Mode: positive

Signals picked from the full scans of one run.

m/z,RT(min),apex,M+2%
336.815,18.41,2.7e1,-
281.850,18.41,2.5e1,-
492.743,18.42,3.6e1,-
297.868,18.42,3.0e1,-
146.953,18.42,2.7e1,-
547.652,18.42,2.7e1,-
435.737,18.42,2.5e1,-
244.871,18.43,2.5e1,-
144.959,18.43,2.2e1,-
386.837,18.43,1.1e2,-
117.961,18.43,8.5e1,-
287.886,18.43,7.5e1,-
486.743,18.43,4.6e1,-
345.897,18.43,3.8e1,-
347.805,18.43,3.4e1,-
347.899,18.43,3.2e1,-
116.954,18.43,3.0e1,-
544.666,18.43,3.0e1,-
178.991,18.43,2.6e1,-
297.082,18.44,4.8e1,-
337.816,18.44,3.3e1,-
304.848,18.44,3.0e1,-
343.895,18.45,3.6e1,-
374.848,18.45,2.3e1,-
385.839,18.46,8.3e1,-
118.945,18.46,4.0e1,-
289.884,18.46,3.5e1,-
338.808,18.46,3.2e1,-
177.055,18.46,3.0e1,-
489.749,18.47,6.2e1,-
443.765,18.47,3.0e1,-
401.741,18.48,4.1e1,-
185.985,18.48,3.7e1,-
406.747,18.48,3.0e1,-
294.864,18.48,2.8e1,-
133.976,18.48,2.3e1,-
154.966,18.49,1.1e2,-
381.836,18.49,7.8e1,-
491.744,18.49,5.9e1,-
125.966,18.49,4.3e1,-
402.756,18.49,4.0e1,-
479.710,18.49,2.9e1,-
361.816,18.49,2.6e1,-
445.757,18.49,2.4e1,-
379.837,18.49,7.1e1,-
388.837,18.49,5.1e1,-
297.077,18.49,5.0e1,-
345.813,18.49,4.4e1,-
126.965,18.49,3.0e1,-
223.987,18.49,2.9e1,-
543.633,18.49,2.8e1,-
343.903,18.49,2.8e1,-
259.853,18.50,7.7e1,-
488.741,18.51,6.2e1,-
256.851,18.51,4.5e1,-
342.809,18.51,4.3e1,-
338.813,18.51,3.1e1,-
287.883,18.52,6.8e1,-
149.935,18.52,6.3e1,-
261.852,18.52,4.1e1,-
606.641,18.52,2.6e1,-
180.983,18.52,2.4e1,-
487.745,18.53,5.3e1,-
495.735,18.53,3.0e1,-
404.756,18.54,3.6e1,-
347.816,18.54,2.9e1,-
599.638,18.54,2.7e1,-
345.810,18.54,5.0e1,-
281.851,18.54,3.1e1,-
489.744,18.55,6.6e1,-
298.860,18.55,4.5e1,-
381.838,18.56,7.1e1,-
379.840,18.56,5.7e1,-
388.844,18.56,4.9e1,-
299.867,18.56,3.2e1,-
343.807,18.57,5.6e1,-
248.860,18.57,4.2e1,-
484.736,18.57,3.9e1,-
399.744,18.57,3.3e1,-
100.965,18.57,2.7e1,-
447.772,18.57,2.2e1,-
142.991,18.58,6.3e1,-
257.850,18.58,5.1e1,-
387.833,18.58,3.3e1,-
407.749,18.58,3.2e1,-
374.844,18.58,2.4e1,-
246.857,18.59,7.0e1,-
255.851,18.59,3.0e1,-
493.739,18.60,4.0e1,-
639.623,18.60,2.7e1,-
117.957,18.60,4.1e1,-
343.814,18.61,5.8e1,-
485.737,18.61,5.5e1,-
402.746,18.61,4.1e1,-
344.814,18.61,3.9e1,-
146.958,18.61,2.9e1,-
294.870,18.61,2.8e1,-
257.853,18.62,4.8e1,-
492.734,18.62,3.8e1,-
347.804,18.62,2.9e1,-
